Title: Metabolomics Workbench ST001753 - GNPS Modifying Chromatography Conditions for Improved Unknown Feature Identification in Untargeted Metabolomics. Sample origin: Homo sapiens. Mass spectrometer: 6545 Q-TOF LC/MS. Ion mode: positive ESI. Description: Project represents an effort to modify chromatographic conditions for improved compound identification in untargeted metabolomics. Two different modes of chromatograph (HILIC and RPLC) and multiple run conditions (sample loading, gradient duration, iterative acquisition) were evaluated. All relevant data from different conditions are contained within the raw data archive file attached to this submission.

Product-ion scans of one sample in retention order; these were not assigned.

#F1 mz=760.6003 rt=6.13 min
184.073: 999; 185.077: 99; 186.078: 22

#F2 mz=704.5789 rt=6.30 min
184.073: 999; 704.578: 236; 185.076: 166

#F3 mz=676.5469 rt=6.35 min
184.073: 999; 676.545: 169; 185.076: 168
86.098: 21

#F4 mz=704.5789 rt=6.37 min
184.073: 999; 704.577: 219; 185.076: 156

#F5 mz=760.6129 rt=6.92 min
184.072: 999; 185.076: 98

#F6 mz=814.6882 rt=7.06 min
184.072: 999; 814.687: 400; 185.075: 102

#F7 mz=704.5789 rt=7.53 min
184.073: 999; 704.578: 239; 185.076: 171

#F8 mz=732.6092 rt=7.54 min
184.072: 999; 732.608: 286; 185.077: 222

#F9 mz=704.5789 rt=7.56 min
184.073: 999; 704.578: 239; 185.076: 165

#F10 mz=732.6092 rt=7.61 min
184.072: 999; 732.608: 273; 185.076: 150

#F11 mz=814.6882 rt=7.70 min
184.073: 999; 814.686: 439; 185.075: 121

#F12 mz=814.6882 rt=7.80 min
184.073: 999; 814.686: 438; 185.076: 115

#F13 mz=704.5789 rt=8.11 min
184.073: 999; 704.578: 230; 185.076: 148

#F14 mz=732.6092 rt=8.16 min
184.072: 999; 732.607: 293; 185.076: 151

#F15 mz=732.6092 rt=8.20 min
184.073: 999; 732.610: 260; 185.076: 167
186.077: 25

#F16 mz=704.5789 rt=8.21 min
184.073: 999; 704.577: 230; 185.076: 147

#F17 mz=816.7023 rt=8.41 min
184.073: 999; 816.699: 467; 185.075: 123

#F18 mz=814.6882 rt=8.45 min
184.073: 999; 814.688: 358; 185.076: 97
186.078: 22; 86.096: 20

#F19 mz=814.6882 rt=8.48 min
184.073: 999; 814.686: 410; 185.076: 103

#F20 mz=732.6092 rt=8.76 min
184.073: 999; 732.608: 272; 185.077: 125

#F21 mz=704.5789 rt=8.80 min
184.073: 999; 704.577: 218; 185.076: 181

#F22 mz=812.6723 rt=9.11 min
184.072: 999; 812.671: 204; 185.076: 56

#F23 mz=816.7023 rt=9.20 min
184.073: 999; 816.705: 575; 185.075: 156
186.080: 27

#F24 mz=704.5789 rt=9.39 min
184.073: 999; 704.576: 202; 185.076: 150

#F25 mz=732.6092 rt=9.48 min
184.073: 999; 732.607: 264; 185.076: 168
186.077: 20

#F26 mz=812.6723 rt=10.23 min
184.073: 999; 812.670: 215; 185.076: 51

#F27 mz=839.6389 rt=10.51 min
839.634: 999; 780.558: 162; 86.096: 65
162.955: 48; 781.557: 24; 755.547: 22
588.576: 17; 346.722: 11; 40.963: 10
534.284: 10; 656.566: 10; 504.608: 9
369.176: 9; 756.541: 8

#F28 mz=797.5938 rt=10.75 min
797.589: 999; 738.516: 273; 86.097: 64
713.496: 37; 739.520: 37; 162.956: 30
184.072: 25; 292.845: 14; 614.529: 11
71.073: 11; 290.848: 8; 185.074: 8
459.765: 8; 136.939: 7

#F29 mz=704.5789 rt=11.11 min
184.073: 999; 704.578: 239; 185.076: 144
645.316: 58

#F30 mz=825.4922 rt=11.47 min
741.528: 999; 742.531: 193; 682.456: 99
766.537: 24

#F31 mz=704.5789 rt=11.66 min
184.073: 999; 704.577: 206; 185.076: 149

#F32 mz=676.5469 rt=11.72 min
184.073: 999; 185.076: 182; 676.545: 160

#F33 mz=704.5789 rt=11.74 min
184.073: 999; 704.578: 225; 185.076: 143

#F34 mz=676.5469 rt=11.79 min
184.073: 999; 676.546: 200; 185.076: 194

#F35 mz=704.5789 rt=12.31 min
184.073: 999; 704.579: 228; 185.077: 200

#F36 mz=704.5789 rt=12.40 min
184.073: 999; 704.577: 219; 185.077: 141

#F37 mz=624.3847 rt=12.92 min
184.072: 999; 624.385: 783; 262.048: 135
104.105: 57; 497.310: 38; 344.073: 37
502.334: 32; 358.980: 29; 212.163: 28
185.073: 22

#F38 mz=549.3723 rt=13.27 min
549.369: 999; 104.107: 613; 184.072: 282
265.099: 197; 105.110: 170; 185.071: 148
284.107: 145; 40.963: 95; 97.063: 77
366.309: 76; 531.356: 69; 186.073: 52
177.043: 48; 124.999: 46

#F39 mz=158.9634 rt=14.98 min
90.977: 999; 72.046: 302

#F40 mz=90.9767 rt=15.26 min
65.037: 999; 46.987: 593; 65.068: 23

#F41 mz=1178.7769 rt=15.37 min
906.827: 999; 1042.800: 739; 974.817: 553
770.852: 460; 838.839: 322; 1110.787: 313
226.950: 300; 702.867: 270; 1076.793: 258
1008.808: 248; 498.898: 229; 634.875: 198
362.923: 168; 940.812: 144

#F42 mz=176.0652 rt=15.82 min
43.018: 999; 176.063: 346; 43.040: 54

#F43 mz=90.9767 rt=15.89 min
46.987: 999; 65.038: 268

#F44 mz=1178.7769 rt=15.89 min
906.825: 999; 1042.801: 879; 974.815: 706
226.951: 559; 1110.787: 490; 770.851: 429
838.841: 411; 702.860: 330; 1008.807: 278
1076.799: 249; 430.914: 232; 634.877: 216
1178.771: 188; 362.927: 174

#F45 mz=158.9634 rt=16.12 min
90.978: 999; 46.988: 399; 57.059: 164
43.018: 122

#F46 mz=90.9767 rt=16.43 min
46.987: 999; 65.038: 594; 63.023: 133
65.070: 36

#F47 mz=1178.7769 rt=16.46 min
1042.800: 999; 906.823: 899; 974.811: 619
838.837: 553; 1110.786: 545; 770.852: 541
226.950: 513; 702.863: 337; 1076.793: 273
430.913: 235; 1008.806: 178; 1178.775: 177
634.874: 172; 1077.298: 168

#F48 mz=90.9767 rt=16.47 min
46.987: 999; 65.041: 407; 63.024: 309
65.076: 22

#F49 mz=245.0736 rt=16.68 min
143.023: 999; 42.655: 507

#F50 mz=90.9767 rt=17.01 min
65.039: 999; 46.988: 518

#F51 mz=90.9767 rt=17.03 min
46.987: 999; 86.324: 59

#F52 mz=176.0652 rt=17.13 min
99.044: 999; 71.049: 849; 71.078: 35

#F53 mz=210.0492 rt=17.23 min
210.049: 999; 150.070: 265; 168.102: 114
69.071: 76

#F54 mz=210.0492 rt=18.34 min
210.051: 999; 164.110: 303; 122.063: 89

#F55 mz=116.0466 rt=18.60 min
42.034: 999; 44.051: 855; 70.064: 775
72.079: 343; 58.064: 327; 71.072: 291
56.051: 149; 70.094: 32

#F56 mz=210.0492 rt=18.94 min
192.143: 999; 210.047: 803; 137.076: 721
178.091: 583; 182.180: 399; 95.082: 308
84.080: 243; 118.992: 80

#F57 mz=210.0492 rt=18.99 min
210.048: 999; 81.069: 529; 83.049: 268
136.037: 197; 164.105: 117; 192.097: 71
174.091: 65; 81.100: 51; 100.905: 35

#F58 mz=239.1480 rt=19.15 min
45.034: 999; 89.060: 273; 123.118: 106
112.077: 97

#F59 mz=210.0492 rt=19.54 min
66.998: 999; 210.049: 685; 107.026: 626
57.069: 367; 153.092: 270; 138.094: 260
135.105: 191; 110.090: 180; 118.995: 173
67.037: 41; 107.057: 40; 174.093: 35

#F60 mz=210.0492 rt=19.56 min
67.055: 999; 210.047: 851; 99.078: 674
150.096: 380; 118.988: 160; 99.111: 55
